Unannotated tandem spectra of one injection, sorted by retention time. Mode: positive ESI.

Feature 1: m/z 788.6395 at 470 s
m/e RA
97.1029 388
99.0462 408
133.0879 490
139.1157 490
177.1061 510
184.0658 388
189.1198 429
225.2647 347
242.9255 388
259.1559 469
263.1076 449
303.2435 429
339.2928 429
343.1600 408
349.1905 327
365.1273 531
365.1615 449
405.2099 388
471.2843 286
530.2648 408
547.3163 388
771.5718 1000
772.5770 592
773.5905 673
785.4677 327
786.5364 327
786.6111 408

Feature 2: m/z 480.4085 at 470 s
m/e RA
111.0790 245
125.0953 353
133.0869 216
171.1012 265
177.1141 314
225.0404 186
226.9683 225
227.1270 343
239.1475 353
239.2377 177
267.1444 265
316.7371 245
327.2972 225
329.3025 304
409.2742 186
409.9180 196
435.3688 1000
436.4046 225

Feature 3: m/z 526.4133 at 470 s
m/e RA
102.0686 87
107.0861 57
133.0866 67
150.0996 46
173.0838 52
192.9725 37
211.2004 37
222.1389 54
227.1299 43
236.9388 41
256.9267 48
295.3067 44
296.7011 39
384.2293 44
483.3351 65
504.1148 41
508.4586 43
509.3816 52
510.3762 52
517.8796 255
518.3834 63
518.8806 104
520.8698 61
521.3566 41
523.3580 1000
523.5516 41
524.3645 617
524.4130 128

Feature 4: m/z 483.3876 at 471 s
m/e RA
95.0470 368
109.1005 403
125.0982 403
133.0860 368
139.1110 421
141.1108 719
158.0928 403
161.0791 421
161.1321 403
171.1042 596
187.1291 439
189.1161 701
216.9132 333
228.1252 316
239.2383 561
240.1508 439
268.1462 351
363.3364 386
395.2267 386
417.3418 368
419.1471 333
435.3684 1000
441.3429 403
449.3368 333
467.3395 439
480.3867 596
481.2917 386
481.3586 333

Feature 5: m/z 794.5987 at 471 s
m/e RA
117.0925 250
118.0885 219
133.0855 198
175.1379 219
177.1247 229
215.1337 219
252.1181 198
272.8483 229
294.9742 198
299.2614 229
328.1790 198
358.1028 208
435.3669 208
436.3506 198
605.4300 219
612.2834 219
620.4801 156
675.4205 240
725.0618 229
790.0787 250
790.6144 459
791.6201 1000
792.4681 135
792.6991 177

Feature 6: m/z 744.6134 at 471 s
m/e RA
109.1015 432
125.1011 432
133.0844 432
175.1309 628
177.1125 785
212.1753 451
225.0673 432
231.1568 432
231.1956 706
239.1474 471
265.1639 608
269.7145 451
281.1336 412
312.0345 392
313.3128 471
347.2715 530
357.3258 667
370.2299 432
371.2256 392
375.2180 412
464.3585 392
488.3177 432
568.8455 490
577.3603 392
725.4847 392
727.5568 1000
728.5552 883
729.5496 569

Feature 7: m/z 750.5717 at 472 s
m/e RA
115.1120 414
131.1067 345
179.1520 345
183.9552 345
191.1567 345
199.0992 362
199.1328 465
223.0882 379
235.1885 362
251.0460 397
261.9093 362
309.2102 379
312.2066 345
365.1349 586
370.8902 483
409.3104 379
497.3258 397
549.6910 362
586.3619 431
666.5112 397
729.5801 500
743.0474 517
743.5394 379
746.5898 811
747.5854 1000
748.4689 379
748.5776 483
748.6766 448

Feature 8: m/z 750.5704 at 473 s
m/e RA
115.1131 423
116.0835 423
159.1119 365
176.9951 404
186.9171 481
214.1492 442
215.1424 384
227.1211 384
231.1992 500
244.1635 404
269.7178 404
270.2274 557
298.7426 442
313.2720 384
361.7276 442
379.3269 404
387.2697 384
395.3640 384
409.2983 442
457.3546 404
494.3155 538
500.3766 461
501.2175 557
543.2958 461
551.2818 461
551.3845 404
746.5945 1000
747.5836 615

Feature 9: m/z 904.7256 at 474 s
m/e RA
115.0832 57
115.1132 251
116.1125 93
117.0887 101
133.0867 60
153.0934 60
173.1537 477
174.1571 109
177.1143 57
178.1211 60
184.1306 57
191.1650 57
231.1945 425
232.2072 60
233.1816 142
249.2081 130
261.0510 85
289.2377 150
309.1964 60
347.2801 85
349.2617 83
405.3181 73
470.3675 60
527.2249 70
885.6500 109
887.6656 137
889.6806 67
902.6766 1000

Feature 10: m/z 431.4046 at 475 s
m/e RA
105.0671 127
109.1036 86
117.0538 82
117.0882 78
119.0823 82
123.0769 156
135.1162 107
149.1269 90
151.1488 107
159.1170 184
163.1447 86
177.0877 184
199.1553 94
216.1322 82
241.1934 82
283.2378 86
287.2402 82
293.9030 90
366.8504 90
367.1970 86
395.3607 291
396.3671 98
399.3164 115
405.2710 86
413.3776 1000
414.3775 197
415.3865 127
431.3987 303

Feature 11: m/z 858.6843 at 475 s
m/e RA
100.0858 302
123.0438 317
127.1531 381
141.1161 349
177.1129 302
221.1354 540
288.1710 317
303.1363 333
309.2733 349
310.2145 302
316.0935 302
327.2074 317
337.1721 302
360.8660 333
407.1573 317
411.3040 302
445.2794 317
573.3069 317
650.8670 317
681.4330 302
841.6241 1000
842.6264 333
855.5176 238
856.5135 302

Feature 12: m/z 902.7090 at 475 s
m/e RA
115.1131 368
117.0916 386
123.1188 404
141.1114 474
149.0953 368
149.1342 368
165.1290 368
173.1530 1000
175.1356 439
177.1592 421
179.1095 333
194.1204 368
203.1396 333
231.1926 702
249.2097 404
277.8100 368
307.0675 404
319.1017 368
319.2343 404
367.1894 351
447.3291 404
463.2582 439
505.2450 404
841.9249 368
885.6428 860
886.6442 526
887.6538 386
889.9829 368

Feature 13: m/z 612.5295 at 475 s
m/e RA
113.0596 87
116.0857 80
133.0891 136
137.1343 80
177.1113 314
211.1340 83
219.1062 80
221.1383 140
225.2575 91
265.1621 102
309.1836 129
311.2028 91
311.3045 87
313.3077 167
314.3286 91
327.1966 117
328.2043 83
357.3356 129
358.3324 167
371.2246 352
401.3890 91
455.3755 87
551.4428 91
571.4233 91
595.4749 1000
596.4815 432
597.4894 174
609.9244 83

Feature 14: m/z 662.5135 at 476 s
m/e RA
111.0413 344
139.0712 297
163.0381 328
186.1269 500
213.1088 594
227.2020 328
233.1653 328
242.1174 391
288.1406 312
333.3076 375
351.1615 406
353.2285 453
358.2007 328
359.2136 312
369.1922 328
375.2411 328
387.2110 750
396.8965 328
435.2188 344
469.3507 610
471.1567 312
483.3694 1000
541.4391 312
626.4438 453
641.4749 469
642.5019 422
658.5399 344
659.5467 688

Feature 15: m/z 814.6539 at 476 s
m/e RA
107.0943 233
123.1188 214
131.0475 204
133.0819 175
153.0958 204
177.1128 243
195.0939 214
222.1123 194
227.1720 262
257.1562 184
284.2659 184
334.1743 253
339.3152 175
397.2808 223
452.0045 495
485.2429 184
497.2284 214
543.3607 184
550.5259 184
577.2914 136
639.3750 194
639.4163 175
779.5021 194
797.5989 1000
798.4444 184
798.6096 291
799.5946 253
811.4771 175

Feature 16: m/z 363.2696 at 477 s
m/e RA
105.0333 663
106.0383 244
121.0232 267
149.0237 1000
163.0774 291
164.0786 558
165.0893 337
167.0325 256
173.1256 221
243.0946 349
247.1363 291
327.2469 233
359.2400 233
361.1417 314
361.3571 221

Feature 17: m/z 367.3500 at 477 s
m/e RA
95.0846 79
109.1002 155
117.0708 164
119.0835 111
123.1188 106
129.0708 76
131.0874 138
133.1007 314
145.1026 252
146.1064 117
147.1149 161
158.1053 100
159.1160 150
165.1684 109
173.1326 199
215.1822 103
222.2248 73
241.1909 88
243.0973 117
247.2411 194
254.2122 88
259.2464 158
261.2557 147
273.2523 114
305.3208 79
309.7628 82
310.3104 76
365.1363 1000

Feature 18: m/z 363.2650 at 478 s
m/e RA
105.0324 483
111.1167 259
115.0512 247
119.0823 270
134.9983 247
141.1609 281
149.0228 1000
151.0972 169
157.1019 259
163.0734 427
164.0816 259
287.0817 236
287.9144 225
322.2345 214
361.1869 214
361.3414 214

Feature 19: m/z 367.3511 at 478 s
m/e RA
91.0562 46
95.0858 44
105.0704 59
107.0848 85
133.0993 85
143.0784 91
145.1003 115
146.1026 69
147.1171 51
148.9981 61
157.1014 63
159.1179 87
161.1310 61
171.1171 69
173.1306 71
187.1465 48
199.1448 48
201.1635 63
213.1639 46
215.1773 57
233.2294 46
247.2420 93
255.2086 73
257.2241 75
259.2463 107
326.3087 48
328.3230 61
365.1348 1000

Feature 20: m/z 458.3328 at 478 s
m/e RA
133.0869 63
149.1365 63
151.0960 126
161.0134 55
197.1318 75
217.1973 55
299.2948 46
345.2698 55
352.2762 60
361.3310 1000
362.3310 313
363.3360 46
363.3779 83
378.3575 80
437.3457 46
458.3375 37

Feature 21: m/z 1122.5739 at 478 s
m/e RA
95.0451 282
105.0263 244
134.9752 295
177.0897 1000
178.0935 410
183.1013 256
256.1623 244
353.3367 269
417.2482 590
478.3475 244
485.2545 539
536.4034 244
545.2365 590
546.2341 372
579.7656 256
599.2924 616
600.2883 333
637.3139 244
665.4143 744
720.2300 269
745.3519 385
746.3392 500
768.5002 256
782.9137 256
820.6238 244
862.3765 282
908.0387 333
945.4498 346

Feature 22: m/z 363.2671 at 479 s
m/e RA
105.0336 524
133.1015 344
149.0228 1000
155.1815 344
163.0753 820
164.0777 590
165.1059 312
201.1608 312
247.1330 312
296.3073 312
361.2398 721

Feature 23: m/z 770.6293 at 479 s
m/e RA
95.0839 250
115.0555 250
126.1284 303
161.0943 303
177.1133 500
221.1355 263
251.1274 250
263.0560 250
295.2953 263
299.2992 250
300.0185 289
337.1109 473
352.3099 276
355.2904 250
367.2655 263
381.1063 263
471.2776 289
498.1953 263
503.3105 355
647.1694 263
752.4966 382
753.5750 1000
754.5816 776
755.5726 382
757.5552 303
768.3076 395
768.9304 355
769.0076 263

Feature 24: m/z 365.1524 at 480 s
m/e RA
109.0309 333
131.0862 404
146.9931 333
149.0227 1000
150.0241 754
157.1045 439
173.1335 351
199.1441 333
230.8758 386
243.1039 404
244.1014 474
317.1123 333

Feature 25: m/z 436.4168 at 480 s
m/e RA
89.0601 44
104.0466 31
107.0702 36
107.0882 32
113.1331 31
127.0657 32
133.0861 265
170.1096 34
177.1127 60
183.1068 42
195.1224 383
196.1273 61
223.1209 47
226.2680 31
240.0430 39
248.2158 32
312.1610 32
313.3034 48
318.0832 34
331.3273 31
332.1711 34
343.3111 45
391.3471 36
416.3596 31
419.2449 34
419.3729 1000
420.3763 262
421.3469 50

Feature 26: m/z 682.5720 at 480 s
m/e RA
101.0588 218
131.0680 191
133.0901 400
161.1296 191
164.1163 254
169.0895 227
177.1099 182
192.1283 191
221.1349 382
234.0374 191
265.1712 246
295.2851 200
297.2870 182
309.1978 300
314.7376 200
327.2110 182
365.1347 527
366.1423 246
369.1922 209
392.2129 209
435.3255 182
438.3465 182
439.2044 227
650.4460 227
663.6759 218
665.5162 555
666.5195 1000
678.4623 336

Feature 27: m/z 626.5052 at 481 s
m/e RA
99.0463 629
133.1039 629
137.0970 571
142.9382 771
155.1024 686
161.0824 600
183.1041 543
187.9760 629
200.1189 629
227.1990 686
261.1345 629
271.2579 657
281.2437 600
293.2115 743
341.2329 571
349.1897 600
375.2104 629
399.2886 543
400.3659 629
447.3333 600
467.3023 657
551.4219 600
583.3287 543
593.5235 743
609.4666 543
622.4351 571
623.3473 1000
624.3400 715

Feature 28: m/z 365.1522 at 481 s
m/e RA
149.0213 1000
150.0217 294
167.0352 426
207.2091 309
225.1658 294
269.8093 294
335.3128 279

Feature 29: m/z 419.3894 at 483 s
m/e RA
98.1027 69
107.0685 63
113.1327 45
133.0867 417
134.0892 127
141.1628 111
151.0951 98
169.1980 47
177.1119 306
190.1246 50
195.1238 1000
196.1246 61
223.0258 55
225.2621 103
228.8171 61
295.2065 55
295.2440 55
299.8361 50
313.3160 42
377.3422 50
399.3261 53
405.3780 53
416.2541 50
416.4667 63
417.3401 47

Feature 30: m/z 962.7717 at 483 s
m/e RA
115.0725 315
115.1126 288
173.1527 1000
174.1547 329
227.2005 589
228.2070 315
229.1962 274
231.1929 644
233.1744 507
238.0910 260
249.2066 260
256.1242 343
274.1668 315
289.2379 685
311.2904 370
342.8250 288
347.2908 343
405.2980 288
465.3488 425
481.3834 288
520.3812 288
539.4055 260
703.4841 343
739.4587 274
945.6969 493
956.9200 301
959.6588 288
960.0654 315

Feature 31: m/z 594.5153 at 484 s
m/e RA
107.0717 108
107.0855 118
109.0974 170
111.1155 118
123.1189 108
133.0878 382
134.0944 132
139.0736 108
159.1170 104
177.1161 198
187.1129 104
203.0263 104
219.2063 104
221.1427 198
228.1500 132
265.1647 118
283.1718 151
284.2727 118
293.2048 156
327.1991 321
328.2035 118
339.3276 160
383.3441 175
515.3876 151
553.4361 127
577.4697 1000
578.4673 731
579.4652 377

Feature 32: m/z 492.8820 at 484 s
m/e RA
101.0948 107
115.1115 383
117.0894 194
173.1538 368
175.1301 142
193.1245 99
214.1547 162
243.1731 269
269.7202 158
272.1871 99
289.2361 182
299.2455 174
301.2190 162
301.7257 166
311.2191 107
330.2318 194
347.2790 166
481.8729 636
482.3729 289
482.8706 249
483.3757 225
484.3493 1000
484.8482 281
485.3514 174
485.8506 119
490.3894 249
490.8938 170
490.9487 146

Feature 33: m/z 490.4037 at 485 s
m/e RA
115.1128 151
173.1525 435
174.1575 76
186.1242 84
212.1801 84
214.1559 73
231.1949 143
233.1752 147
241.2014 90
243.1753 76
269.7185 120
298.7383 122
299.2457 90
301.2157 99
301.7174 76
328.2600 84
330.2406 80
347.2866 74
405.3201 103
463.3527 82
473.8492 84
481.8720 1000
482.3739 599
482.8707 237
483.8753 74
484.3480 809
484.8500 437
485.3524 95

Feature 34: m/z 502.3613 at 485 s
m/e RA
117.0904 68
151.1024 49
177.1066 49
177.8770 68
191.1018 51
195.1232 105
207.0117 51
209.1197 49
217.1593 58
223.1090 46
223.8848 46
227.1241 46
245.1400 51
257.0574 49
299.2976 51
373.2220 46
405.3549 1000
406.3551 331
422.3856 129
423.3815 71
459.3191 321
460.3271 148
465.3565 73
466.3628 51
467.3530 46
483.3649 54
499.3786 73
500.3691 100

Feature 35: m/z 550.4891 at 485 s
m/e RA
91.0524 59
103.0532 53
126.1351 53
133.0826 121
141.1114 53
167.1098 65
177.1133 141
187.1319 53
213.0828 53
213.7886 84
222.1360 56
255.2119 79
283.1783 160
301.8016 62
309.2733 56
333.2953 65
339.3244 96
341.2807 56
383.3543 110
471.3682 90
489.4146 65
495.2488 56
507.2959 62
533.4423 1000
534.4457 264
535.4426 93
541.4948 65
548.4609 87

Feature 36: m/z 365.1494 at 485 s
m/e RA
105.0345 320
149.0240 1000
157.1244 307
176.1497 267
177.0074 360
186.1432 253
195.2189 293
212.1551 320
243.0867 293
349.3049 253
351.7989 293
363.2190 293

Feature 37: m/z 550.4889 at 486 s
m/e RA
133.0876 138
165.0932 54
167.1801 79
177.1124 89
178.1142 58
195.1265 115
221.1355 84
248.9492 56
265.1683 77
283.1753 140
311.2975 77
339.3277 122
340.3253 72
351.3329 54
356.6633 58
381.7470 54
384.3551 56
423.3460 51
427.3385 222
439.9797 51
469.2986 54
507.2954 75
522.6240 63
526.4991 56
527.9993 91
533.4417 1000
534.4438 365
536.9966 86

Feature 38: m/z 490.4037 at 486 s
m/e RA
115.1111 367
173.1555 415
175.1361 116
185.1343 201
214.1526 150
231.1969 194
232.1797 82
233.1721 204
239.2028 88
243.1763 136
249.2079 82
269.7198 129
272.1980 112
273.2032 85
289.2408 122
290.7213 82
298.7410 214
299.7328 82
301.2151 102
313.2417 92
329.9391 85
371.2549 88
415.3297 105
481.8728 1000
482.3765 571
484.3498 721
484.8522 272
485.3403 143

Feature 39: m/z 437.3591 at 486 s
m/e RA
109.1015 511
121.1030 581
123.1184 511
143.0856 954
144.0909 442
145.0998 883
149.0953 581
157.0995 511
166.9787 581
173.0944 372
173.1387 604
188.0932 721
191.1430 488
195.1240 697
211.1463 442
223.1468 442
227.1091 465
250.2151 535
263.1786 488
265.1581 349
277.1972 535
279.1865 372
283.1741 1000
341.2917 511
379.2262 465
391.3480 488
392.3532 418
418.8094 488

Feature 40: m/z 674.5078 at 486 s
m/e RA
111.0832 173
125.0964 127
151.0780 122
175.0974 160
189.1157 190
197.1236 110
213.1106 827
214.1136 139
227.1281 283
228.1326 156
283.2645 131
365.1392 143
383.2062 785
384.2127 177
401.2145 1000
402.2169 300
469.3499 490
470.3557 165
483.3655 439
484.3712 283
485.3655 122
542.7445 114
639.4470 933
640.4525 283
641.4527 266
657.4662 194
658.4610 165
672.4815 160

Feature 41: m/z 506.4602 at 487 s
m/e RA
95.0864 38
121.1030 38
132.9870 40
133.0863 301
159.1145 38
177.1153 82
188.1041 38
199.1385 41
211.1167 41
239.1492 242
258.8040 40
259.2232 40
270.7081 43
277.2304 40
339.3252 95
350.3349 41
405.3539 87
406.3606 124
427.3390 1000
428.3434 216
445.3917 87
463.3504 52
464.3540 40
489.4138 591
489.4916 38
490.4168 209
491.3735 48
491.4133 73

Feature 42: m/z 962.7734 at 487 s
m/e RA
109.0994 197
115.1121 333
117.0879 367
119.0823 179
155.1024 171
157.1419 197
167.9822 197
173.1521 718
175.1274 342
231.1923 1000
233.1759 179
255.1293 179
289.2376 632
291.2283 256
347.2776 316
365.1274 188
381.2966 205
405.3226 231
465.3458 256
466.2413 179
505.3486 205
658.4626 179
678.4572 282
898.0378 205
932.7263 205
945.6954 410
946.6988 256
948.7088 222

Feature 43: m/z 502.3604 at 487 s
m/e RA
101.0588 101
109.0641 53
133.0856 77
155.1816 56
167.1072 64
175.0169 61
195.1215 75
196.1263 56
209.1156 96
221.1402 61
227.1276 109
239.1487 69
256.2643 53
307.1128 56
365.1236 96
404.7658 59
405.3573 1000
406.3608 219
407.3568 117
422.3844 115
459.3183 107
464.3586 61
465.3558 88
481.2613 56
483.3621 64
489.4188 443
499.3573 72
500.3749 101

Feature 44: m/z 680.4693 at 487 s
m/e RA
111.1168 272
143.0547 282
152.1134 217
173.1283 206
187.1509 206
195.1272 261
233.1745 217
237.1624 239
254.2948 206
274.1570 206
284.2693 228
324.3259 250
337.1064 282
345.0742 206
347.2641 217
358.2120 261
365.1355 1000
368.2951 250
373.2642 228
396.3264 239
457.3334 250
505.3433 217
546.8440 250
635.3734 239
660.4940 217
666.5237 261
677.4110 413
678.6177 261

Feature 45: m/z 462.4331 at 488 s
m/e RA
97.0637 50
109.1014 48
111.1178 55
115.0575 46
118.0928 44
133.0852 83
139.1555 60
145.1022 50
148.1185 53
149.0248 48
151.0941 48
152.9998 44
161.1219 50
177.1184 60
179.0908 44
181.1962 44
195.1223 301
196.1250 50
217.1973 57
233.1470 46
277.2957 55
416.8382 55
423.3234 126
424.3231 55
427.3590 108
441.3670 62
445.3854 1000
446.3872 248

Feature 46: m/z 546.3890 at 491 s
m/e RA
112.0850 49
133.0878 75
135.1023 41
177.1062 37
178.0950 41
187.1427 37
189.0942 43
195.1218 37
205.1227 43
209.0907 43
213.2133 39
221.1178 51
221.1414 85
225.1150 39
239.1495 51
240.1508 47
245.1337 41
249.2379 43
299.2993 73
384.3346 43
417.3662 39
449.3847 1000
450.3853 304
451.3899 75
466.4088 483
467.4113 312
498.8612 39
544.3890 71

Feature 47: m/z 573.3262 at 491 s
m/e RA
93.0208 578
97.0657 422
109.0994 444
117.0968 667
132.9342 511
142.9378 422
153.0884 422
207.1003 511
237.0766 466
239.0829 422
244.1262 489
295.2173 533
311.0940 422
382.8743 422
405.2875 511
439.8170 422
493.3439 422
494.4520 867
495.4348 955
503.3563 422
510.1232 533
520.6260 466
524.2934 444
539.5109 422
540.3848 644
540.5142 533
552.4868 422
571.4260 1000

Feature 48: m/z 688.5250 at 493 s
m/e RA
95.0863 182
109.1013 155
125.0947 496
141.1124 147
151.0730 135
171.0999 147
189.1108 202
209.0800 254
227.1289 750
228.1343 135
395.2086 147
397.2214 377
398.2313 163
413.2177 365
414.2217 206
415.2342 675
471.3659 428
472.3696 206
481.3575 238
483.3672 1000
484.3699 258
641.4313 151
652.4495 155
653.4606 508
654.4638 421
669.4595 202
670.4627 167
686.4761 163

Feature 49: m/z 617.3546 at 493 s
m/e RA
107.0100 392
116.0835 432
123.0769 510
142.9381 510
143.0760 490
147.1185 392
226.1184 412
229.0487 392
232.1251 510
239.0900 706
321.2752 490
365.2906 451
409.3425 451
472.2793 510
497.3805 510
497.9689 471
498.3884 471
513.3763 569
515.8148 451
522.3966 471
537.3759 588
538.4670 902
539.3822 608
563.4194 412
577.6421 412
609.4283 432
615.4106 686
615.4567 1000

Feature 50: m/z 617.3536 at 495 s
m/e RA
89.0582 394
117.0925 362
133.0866 362
177.1101 628
210.1188 425
221.1381 436
239.0870 351
253.2844 362
265.1067 510
283.1140 330
283.1741 372
287.1425 394
313.2790 330
336.2564 362
341.3425 436
356.2954 447
405.2841 340
480.7963 362
497.3803 958
498.3799 543
513.3761 362
538.4649 585
606.9479 798
607.4462 1000
607.9476 617
609.4200 425
609.9319 383
615.4553 766

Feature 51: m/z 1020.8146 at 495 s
m/e RA
98.8979 911
115.0756 647
196.0893 617
204.1439 617
205.0625 559
231.1988 911
242.1391 617
263.1044 559
289.2385 617
296.1979 588
307.2416 588
309.2268 441
365.1388 588
388.2442 559
405.3220 1000
415.1271 588
416.1972 676
471.3293 706
483.3670 617
501.3021 559
522.4013 647
617.3239 441
672.3652 588
871.3447 559
905.5784 588
982.9564 559
1004.7575 794
1017.7940 441

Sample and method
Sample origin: Homo sapiens
MS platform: maXis
Material: skin swab
Project: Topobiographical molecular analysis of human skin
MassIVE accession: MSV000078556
